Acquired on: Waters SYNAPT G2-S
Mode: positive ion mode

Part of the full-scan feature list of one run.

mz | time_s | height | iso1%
171.149 | 34 | 1.2e3 | -
173.092 | 46 | 1.8e3 | -
218.987 | 46 | 1.6e3 | -
332.095 | 46 | 1.4e3 | -
158.093 | 46 | 1.4e3 | -
219.047 | 46 | 1.3e3 | -
241.031 | 46 | 9.0e2 | -
159.077 | 46 | 6.9e2 | -
173.079 | 51 | 2.5e3 | -
164.071 | 51 | 2.5e3 | -
187.107 | 51 | 2.3e3 | -
341.104 | 51 | 1.9e3 | -
423.147 | 51 | 1.8e3 | -
136.062 | 51 | 1.5e3 | -
114.091 | 51 | 1.2e3 | -
127.051 | 51 | 1.2e3 | -
199.082 | 51 | 1.1e3 | -
128.071 | 51 | 1.0e3 | -
204.033 | 51 | 9.0e2 | -
124.039 | 51 | 7.5e2 | -
155.045 | 51 | 6.9e2 | -
328.956 | 54 | 2.2e3 | -
217.020 | 54 | 1.4e3 | -
261.988 | 54 | 1.3e3 | -
299.932 | 54 | 1.1e3 | -
231.144 | 59 | 2.4e3 | -
313.064 | 59 | 2.3e3 | -
124.051 | 59 | 2.3e3 | -
224.053 | 59 | 2.1e3 | -
160.096 | 59 | 2.1e3 | -
230.139 | 59 | 2.0e3 | -
190.017 | 59 | 2.0e3 | -
283.165 | 59 | 1.2e3 | -
173.961 | 59 | 1.2e3 | -
325.088 | 59 | 1.0e3 | -
354.127 | 59 | 9.8e2 | -
232.985 | 59 | 4.6e2 | -
150.055 | 63 | 2.3e3 | -
353.083 | 63 | 2.2e3 | -
306.155 | 63 | 2.1e3 | -
229.032 | 63 | 1.4e3 | -
261.093 | 63 | 1.1e3 | -
347.032 | 63 | 1.1e3 | -
124.991 | 63 | 1.1e3 | -
154.062 | 63 | 1.0e3 | -
148.061 | 63 | 9.3e2 | -
384.187 | 66 | 2.4e3 | 20
172.097 | 66 | 2.3e3 | -
383.094 | 66 | 2.1e3 | -
177.066 | 66 | 1.5e3 | -
197.006 | 66 | 1.4e3 | -
238.093 | 66 | 1.2e3 | -
366.040 | 66 | 1.1e3 | -
269.160 | 66 | 8.2e2 | -
228.085 | 66 | 8.2e2 | -
308.085 | 66 | 7.9e2 | -
366.176 | 66 | 7.5e2 | -
383.033 | 66 | 6.3e2 | -
161.980 | 66 | 4.5e2 | -
269.110 | 71 | 2.4e3 | -
230.102 | 71 | 2.3e3 | -
184.097 | 71 | 1.7e3 | -
224.066 | 71 | 1.3e3 | -
230.046 | 71 | 1.2e3 | -
208.062 | 71 | 1.0e3 | -
313.081 | 71 | 9.7e2 | -
168.982 | 71 | 8.1e2 | -
274.164 | 71 | 7.5e2 | -
339.094 | 71 | 7.4e2 | -
213.098 | 71 | 6.0e2 | -
356.170 | 71 | 5.7e2 | -
215.089 | 71 | 5.0e2 | -
164.107 | 74 | 2.3e3 | -
169.048 | 74 | 2.0e3 | -
163.087 | 74 | 1.4e3 | -
271.041 | 74 | 7.7e2 | -
408.124 | 74 | 6.7e2 | -
297.055 | 74 | 6.7e2 | -
215.972 | 74 | 5.5e2 | -
147.077 | 74 | 4.3e2 | -
210.075 | 79 | 2.1e3 | -
185.092 | 79 | 2.1e3 | -
267.077 | 79 | 1.5e3 | -
144.991 | 79 | 5.7e2 | -
139.038 | 79 | 3.1e2 | -
180.981 | 82 | 2.2e3 | -
253.116 | 82 | 2.1e3 | -
185.042 | 82 | 1.4e3 | -
300.051 | 82 | 1.3e3 | -
165.016 | 82 | 1.1e3 | -
363.027 | 82 | 9.3e2 | -
215.101 | 82 | 8.0e2 | -
140.082 | 87 | 2.5e3 | -
189.043 | 87 | 2.4e3 | -
108.044 | 87 | 2.1e3 | -
237.018 | 87 | 1.9e3 | -
166.123 | 87 | 1.3e3 | -
133.076 | 87 | 4.2e2 | -
132.044 | 91 | 2.5e3 | -
205.053 | 91 | 2.2e3 | -
208.944 | 91 | 6.3e2 | -
126.971 | 91 | 6.0e2 | -
193.930 | 91 | 5.0e2 | -
114.971 | 91 | 4.7e2 | -
279.093 | 94 | 2.5e3 | -
113.964 | 94 | 2.0e3 | -
137.987 | 94 | 1.8e3 | -
250.959 | 94 | 1.7e3 | -
195.912 | 94 | 1.5e3 | -
268.910 | 94 | 1.3e3 | -
155.082 | 94 | 1.2e3 | -
333.055 | 94 | 1.1e3 | -
190.933 | 94 | 1.1e3 | -
413.265 | 94 | 9.5e2 | -
130.967 | 94 | 8.0e2 | -
151.922 | 94 | 7.3e2 | -
139.988 | 94 | 6.3e2 | -
112.956 | 94 | 6.3e2 | -
209.939 | 94 | 5.2e2 | -
245.893 | 94 | 5.0e2 | -
190.046 | 99 | 1.3e3 | -
226.069 | 102 | 2.3e3 | -
156.064 | 102 | 2.0e3 | -
213.087 | 102 | 1.7e3 | -
162.022 | 102 | 1.5e3 | -
132.066 | 107 | 1.7e3 | -
197.043 | 107 | 1.4e3 | -
356.136 | 107 | 1.3e3 | -
100.076 | 111 | 2.4e3 | -
241.119 | 111 | 2.1e3 | -
244.061 | 111 | 1.8e3 | -
122.060 | 111 | 1.7e3 | -
162.091 | 111 | 1.5e3 | -
243.049 | 116 | 2.2e3 | -
440.153 | 116 | 2.0e3 | -
438.138 | 116 | 1.7e3 | -
210.075 | 116 | 1.7e3 | -
239.138 | 116 | 1.6e3 | -
467.113 | 116 | 1.5e3 | -
216.101 | 119 | 2.5e3 | -
223.108 | 119 | 2.3e3 | -
264.123 | 119 | 2.1e3 | -
396.129 | 119 | 2.0e3 | -
199.095 | 119 | 2.0e3 | -
149.071 | 119 | 2.0e3 | -
412.123 | 119 | 1.8e3 | -
411.088 | 119 | 1.6e3 | -
274.107 | 123 | 2.5e3 | -
292.117 | 123 | 2.5e3 | -
382.112 | 123 | 2.5e3 | -
369.115 | 123 | 2.4e3 | -
306.134 | 123 | 2.4e3 | -
425.104 | 123 | 2.4e3 | -
246.112 | 123 | 2.1e3 | -
288.123 | 123 | 2.0e3 | -
427.119 | 123 | 1.8e3 | -
218.117 | 123 | 1.6e3 | -
189.091 | 128 | 1.9e3 | -
269.097 | 128 | 1.6e3 | -
133.065 | 128 | 1.6e3 | -
453.134 | 128 | 1.5e3 | -
251.052 | 128 | 1.5e3 | -
467.151 | 128 | 1.4e3 | -
373.110 | 131 | 2.5e3 | -
119.049 | 131 | 2.2e3 | -
105.070 | 131 | 1.9e3 | -
479.114 | 131 | 1.5e3 | -
450.132 | 136 | 2.2e3 | -
419.093 | 136 | 2.1e3 | -
293.099 | 136 | 1.8e3 | -
308.149 | 145 | 2.5e3 | -
322.130 | 145 | 2.4e3 | -
447.122 | 145 | 1.9e3 | -
182.058 | 145 | 1.7e3 | -
119.086 | 145 | 1.7e3 | -
167.036 | 145 | 1.6e3 | -
179.106 | 145 | 1.5e3 | -
247.131 | 145 | 1.4e3 | -
290.139 | 145 | 1.2e3 | -
259.058 | 145 | 1.2e3 | -
285.114 | 148 | 2.0e3 | -
449.104 | 148 | 1.8e3 | -
245.079 | 148 | 1.8e3 | -
403.099 | 148 | 1.5e3 | -
441.136 | 148 | 1.4e3 | -
463.119 | 152 | 2.5e3 | -
373.146 | 152 | 2.3e3 | -
304.116 | 152 | 1.4e3 | -
238.106 | 152 | 1.3e3 | -
217.085 | 152 | 1.2e3 | -
277.107 | 157 | 2.4e3 | -
435.124 | 157 | 1.9e3 | -
297.131 | 157 | 1.7e3 | -
121.101 | 157 | 1.6e3 | -
439.156 | 157 | 1.6e3 | -
305.100 | 157 | 1.5e3 | -
453.171 | 157 | 1.4e3 | -
399.163 | 157 | 1.1e3 | -
301.073 | 157 | 9.5e2 | -
321.131 | 157 | 8.8e2 | -
